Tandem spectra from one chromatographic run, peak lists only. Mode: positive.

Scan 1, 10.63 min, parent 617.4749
123.041 1
132.988 1
139.073 1
153.097 1
167.103 1
181.084 2
185.126 1
191.094 1
197.085 1
201.052 1
219.174 1
221.116 1
229.084 1
273.147 1
291.938 1
314.157 1
340.332 1
340.359 1
365.197 6
393.964 3
414.972 1
455.397 1
456.394 2
475.339 2
540.028 1
551.486 1
557.403 1
558.447 1
559.454 1
559.521 2
589.448 1
614.488 6
615.442 4
615.491 12
615.576 3
617.476 100

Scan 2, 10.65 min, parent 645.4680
187.004 4
193.084 6
223.104 4
274.185 4
279.119 4
299.255 11
313.268 5
345.195 4
577.481 100
578.486 42
579.494 8
587.555 5
597.458 9
642.361 6
643.474 7
643.521 7

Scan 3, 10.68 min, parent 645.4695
139.156 7
148.978 6
164.924 5
181.028 8
189.045 7
189.093 6
191.183 5
205.009 6
205.086 6
209.118 6
216.929 6
226.949 12
264.076 6
269.100 5
279.143 5
279.164 5
291.099 5
293.116 6
295.150 7
301.118 7
314.260 6
315.195 7
319.041 6
319.142 6
371.091 7
381.126 6
391.206 6
411.157 6
475.404 6
577.278 5
577.482 100
578.484 39
579.491 15
582.557 7
643.497 11
643.637 6

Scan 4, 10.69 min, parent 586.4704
113.054 5
122.032 5
123.047 12
123.108 5
132.994 6
145.967 5
155.109 6
171.017 5
175.034 5
176.069 6
206.092 11
223.127 7
226.949 5
235.095 6
239.016 5
251.094 5
254.240 5
256.252 5
265.147 6
282.284 6
284.297 100
285.299 36
309.943 5
319.985 6
334.813 5
377.127 6
382.988 5
434.230 5
478.487 8
511.258 5
533.361 5
584.277 5
584.496 8
586.468 35

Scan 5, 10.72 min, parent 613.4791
165.057 1
177.111 1
179.066 2
181.056 1
193.080 1
196.067 1
205.080 1
221.118 2
223.097 1
251.083 1
255.120 1
281.288 1
282.272 1
305.249 1
313.271 1
327.169 1
333.157 1
340.356 1
357.198 1
360.040 1
361.197 3
362.197 1
363.218 1
457.367 2
513.419 1
520.479 1
527.376 1
585.444 1
610.331 1
610.667 1
611.431 1
613.479 100

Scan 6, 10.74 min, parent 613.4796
181.086 1
361.194 3
362.201 1
455.379 1
527.373 1
585.447 1
613.481 100

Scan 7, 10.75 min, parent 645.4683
527.366 17
528.377 4
573.411 9
577.482 100
578.486 36
579.482 5
629.476 20
630.492 6

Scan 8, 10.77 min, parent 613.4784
106.050 1
139.075 1
158.963 1
164.923 1
165.124 1
173.022 1
181.085 1
196.072 1
223.100 1
245.112 1
259.027 1
279.112 1
295.166 1
309.175 1
326.275 1
327.265 1
361.193 2
362.199 1
363.217 1
455.377 2
527.377 2
541.386 1
567.435 1
585.440 1
611.390 1
611.490 1
613.481 100

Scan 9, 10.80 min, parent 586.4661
284.231 4
284.294 100
285.299 11
586.461 22

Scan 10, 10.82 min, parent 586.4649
102.096 7
141.068 6
146.072 5
148.969 5
153.046 7
181.026 5
181.084 5
194.109 5
195.094 5
209.119 5
216.929 5
226.084 6
253.054 7
283.266 7
284.250 5
284.293 100
285.293 22
286.307 10
292.189 5
295.163 5
307.147 5
308.211 5
317.161 4
317.203 5
321.193 5
367.168 5
373.220 6
529.010 4
529.306 6
541.435 5
586.459 48

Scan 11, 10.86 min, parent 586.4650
97.068 4
107.965 5
123.044 4
158.964 7
161.211 5
171.989 5
175.040 7
176.065 4
187.035 5
202.980 4
203.066 4
223.096 4
226.951 6
244.165 5
245.088 5
256.073 5
282.292 5
284.293 100
285.295 39
286.287 5
299.205 5
321.173 5
427.383 4
483.409 5
584.504 5
586.471 35

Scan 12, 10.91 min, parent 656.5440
109.031 22
120.996 9
124.095 14
151.151 9
155.038 14
158.966 8
170.019 10
176.066 14
183.065 100
184.069 9
189.058 11
195.099 8
197.073 10
207.102 12
210.081 9
211.091 9
211.136 9
213.006 8
222.084 10
227.073 9
233.066 8
252.095 11
269.021 11
281.139 13
315.170 8
323.144 13
345.308 8
365.148 11
435.353 9
453.355 8
455.223 11
586.264 8
591.495 30

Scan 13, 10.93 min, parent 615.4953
123.036 3
140.045 2
161.025 4
172.044 2
176.067 3
177.162 2
205.049 2
206.126 2
209.114 3
219.148 2
219.178 2
228.198 2
244.053 2
245.106 3
247.133 2
279.114 2
285.019 2
323.161 2
336.904 2
339.128 2
356.089 2
361.198 3
369.154 2
429.333 5
457.333 2
457.374 3
458.363 2
485.393 4
501.357 2
529.392 3
530.388 2
560.533 2
587.499 2
613.322 3
613.482 15
615.497 100

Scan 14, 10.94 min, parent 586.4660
102.096 6
132.993 7
162.041 6
163.005 5
167.995 5
173.058 5
176.072 4
183.094 6
189.158 6
194.029 6
205.049 5
237.108 6
267.126 8
282.276 9
284.294 100
285.035 6
285.291 19
287.084 6
289.036 5
295.155 5
307.922 5
311.281 5
321.102 5
331.149 5
331.179 5
353.156 7
356.923 6
366.195 6
368.003 5
381.098 4
513.201 5
517.279 5
529.429 5
539.428 5
586.467 48

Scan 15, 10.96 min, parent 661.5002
545.418 14
546.421 7
591.493 23
592.491 8
659.419 4
659.522 100
661.502 75

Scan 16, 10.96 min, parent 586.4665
105.076 4
107.970 5
113.065 8
179.111 5
189.044 6
232.062 5
241.048 5
284.291 100
285.261 7
285.296 20
293.141 5
300.315 5
314.255 5
329.238 4
367.174 5
452.115 5
583.462 6
584.504 5
586.467 41

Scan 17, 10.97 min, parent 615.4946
317.168 1
457.355 1
471.385 1
472.389 1
485.391 1
501.354 2
501.433 1
502.346 1
529.383 2
530.378 1
613.470 1
615.493 100

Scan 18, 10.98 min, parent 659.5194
293.237 2
299.264 2
439.221 4
495.260 4
545.414 17
546.428 3
591.493 48
592.498 16
593.494 4
594.517 2
657.336 2
657.516 2
659.521 100

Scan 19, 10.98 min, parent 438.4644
111.085 7
177.012 5
200.235 10
205.194 5
221.127 5
225.068 9
251.134 5
256.277 5
267.116 7
270.277 16
271.289 6
275.173 5
278.138 7
301.136 7
369.164 5
436.229 6
438.466 100

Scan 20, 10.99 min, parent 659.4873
235.132 5
299.260 5
517.384 5
545.419 25
546.412 5
591.372 5
591.413 4
591.494 100
592.499 39
631.490 6

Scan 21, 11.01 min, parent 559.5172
132.996 4
147.008 4
177.079 4
179.066 5
197.087 4
203.032 10
205.997 4
213.009 4
217.080 4
237.114 5
249.023 4
271.122 5
283.269 5
284.260 5
296.264 4
297.126 4
307.155 4
337.173 4
353.151 5
425.215 4
501.422 4
513.245 5
515.420 4
516.309 4
557.377 4
559.514 100

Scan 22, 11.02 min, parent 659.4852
109.104 4
241.098 5
275.164 4
299.261 7
313.272 5
495.259 4
545.429 7
551.328 4
572.544 5
591.396 5
591.495 100
592.495 63
593.459 6
593.501 11
631.480 6
657.505 14

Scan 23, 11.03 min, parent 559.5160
117.035 6
131.016 4
138.076 6
142.016 6
155.107 5
158.973 8
165.138 5
175.034 4
179.067 5
184.887 5
196.985 4
197.073 6
197.115 5
215.016 5
217.089 5
223.970 5
233.085 5
237.116 9
256.263 5
283.266 6
285.810 5
293.171 6
300.282 8
326.123 5
347.178 6
461.183 5
461.227 5
559.517 100

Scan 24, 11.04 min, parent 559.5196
139.029 4
143.108 4
158.966 4
162.992 6
191.065 4
198.051 4
211.108 4
223.092 4
232.990 4
233.123 5
235.131 5
242.158 4
256.265 8
261.143 4
275.121 4
277.179 4
279.147 4
283.264 7
301.284 5
302.300 4
309.100 5
311.157 5
323.148 4
325.162 5
355.078 5
393.147 4
398.936 4
446.307 4
477.251 4
493.062 5
495.523 4
499.307 4
556.463 4
557.452 6
559.515 100

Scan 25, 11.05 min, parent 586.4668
179.102 4
206.965 4
284.291 100
285.299 19
286.303 4
300.288 7
303.192 4
305.175 4
317.907 4
475.960 4
586.469 38

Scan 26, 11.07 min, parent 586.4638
123.045 4
162.137 5
163.071 5
186.997 4
191.067 4
273.180 5
279.048 4
284.295 100
285.298 19
287.981 4
310.178 4
339.133 4
353.226 4
519.253 5
586.467 33

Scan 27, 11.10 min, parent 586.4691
117.964 5
176.068 6
207.106 5
237.109 5
279.112 4
284.293 100
285.297 20
301.297 4
394.096 5
517.056 4
586.466 40

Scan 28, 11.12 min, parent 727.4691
157.011 4
158.962 4
161.020 5
195.003 26
339.316 4
429.233 5
537.492 5
591.490 50
592.501 22
685.436 100
686.436 37
687.428 11
687.460 11

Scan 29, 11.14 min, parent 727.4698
158.967 5
195.002 18
226.951 6
329.158 4
591.422 4
591.494 30
592.495 7
593.488 5
685.336 6
685.435 100
686.441 62
687.433 7

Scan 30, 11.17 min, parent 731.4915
123.042 5
137.134 5
156.989 5
158.966 6
162.905 5
165.057 9
175.038 6
179.113 5
195.003 100
196.097 7
207.092 5
209.058 5
226.952 8
241.082 5
259.089 5
269.126 7
279.131 7
287.131 7
306.139 7
329.147 5
333.189 8
337.149 6
362.128 6
395.166 8
435.028 10
491.106 6
527.313 5
537.488 7
559.463 6
592.501 16
593.494 8
626.013 5
669.391 5
686.432 12
687.435 17
729.631 6

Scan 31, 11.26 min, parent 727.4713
195.004 19
221.111 5
223.091 6
251.125 5
339.333 4
537.490 7
591.499 13
685.333 5
685.435 100
686.441 55
687.442 10

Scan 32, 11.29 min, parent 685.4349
147.081 1
149.051 2
175.037 2
183.058 2
191.108 3
193.090 1
205.038 2
207.975 1
209.065 1
229.011 2
262.916 1
266.111 2
267.083 1
283.012 1
284.259 2
291.106 2
305.228 2
311.140 2
312.296 1
315.087 1
325.167 3
343.222 2
345.006 1
352.175 2
365.208 2
373.190 2
381.190 2
386.970 1
452.308 2
465.206 2
501.930 1
615.495 3
618.525 1
621.306 1
669.568 2
685.433 100

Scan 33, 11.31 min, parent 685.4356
138.060 2
163.011 2
175.075 2
176.066 7
179.065 2
181.081 3
189.053 2
193.059 2
209.076 2
216.101 2
217.071 2
220.943 2
225.086 2
242.006 2
247.055 2
249.033 3
264.151 2
268.998 2
296.156 2
311.192 2
311.288 3
323.018 2
323.143 2
345.237 2
373.189 3
399.079 2
428.978 2
431.401 2
481.198 2
483.415 2
517.449 2
614.365 2
615.496 3
616.482 2
683.629 2
685.435 100

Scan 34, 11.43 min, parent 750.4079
198.975 6
709.379 100
710.383 47
711.381 59
712.386 18

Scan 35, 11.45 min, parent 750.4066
709.379 100
710.385 47
711.380 50
712.383 17

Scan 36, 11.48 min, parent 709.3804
123.045 4
158.964 4
174.014 4
223.063 4
235.940 4
261.137 4
267.131 4
273.029 4
292.953 4
296.167 4
303.072 4
311.293 10
323.052 6
329.182 5
339.175 4
351.182 4
355.221 4
357.092 4
379.091 4
382.226 4
383.158 5
383.347 3
415.221 5
437.177 5
439.199 5
444.148 4
495.262 22
496.276 6
551.330 26
552.328 12
607.403 11
608.391 11
642.972 4
663.445 15
664.471 5
709.383 100

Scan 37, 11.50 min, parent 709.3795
140.078 5
145.028 5
148.096 6
170.966 4
179.092 5
195.036 5
198.977 5
204.146 5
221.109 4
235.093 4
239.085 5
246.103 4
247.141 4
269.120 5
311.293 6
312.294 7
317.142 7
323.174 5
329.224 5
340.279 5
437.186 9
447.376 5
495.258 13
551.322 11
552.334 5
553.332 5
587.547 6
607.382 16
608.409 9
642.492 6
663.454 9
693.346 7
695.343 7
696.343 4
707.164 5
709.381 100

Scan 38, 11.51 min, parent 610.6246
109.032 6
119.011 5
181.082 9
190.966 4
202.994 6
223.094 10
259.085 4
281.293 18
282.129 5
282.277 90
283.282 24
284.115 5
299.303 42
299.339 5
300.297 5
300.323 5
309.328 21
310.259 6
310.309 100
311.311 22
327.238 5
327.339 31
328.334 8
333.246 5
337.140 4
337.203 4
354.152 4
366.004 5
393.228 4
408.189 4
421.287 5
434.972 4
565.552 10
566.554 6
608.440 7

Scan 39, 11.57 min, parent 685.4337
97.068 6
125.081 5
131.074 4
132.993 6
158.966 7
164.087 4
176.068 8
177.055 6
180.078 5
191.106 5
201.013 4
253.101 6
255.059 5
277.139 4
284.973 4
295.115 4
311.305 4
321.155 4
326.078 6
327.075 6
327.144 4
355.008 4
357.142 6
381.140 7
382.132 6
383.131 6
411.213 4
415.019 4
437.215 9
449.060 4
491.449 5
502.982 4
682.416 10
683.424 14
685.435 100

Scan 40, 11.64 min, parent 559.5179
125.022 4
157.059 4
158.976 6
165.058 5
181.085 11
201.008 5
203.062 8
205.047 4
221.078 4
226.951 4
237.100 8
238.112 5
245.103 4
247.093 6
264.043 4
273.107 5
276.872 5
309.147 5
315.197 4
321.060 4
329.145 6
339.171 6
340.946 5
351.146 5
358.063 4
501.249 4
557.430 4
559.516 100

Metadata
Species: Bacillus subtilis
MS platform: maXis
Strain: EA-CB0015
Genotype: morphotype ML
Data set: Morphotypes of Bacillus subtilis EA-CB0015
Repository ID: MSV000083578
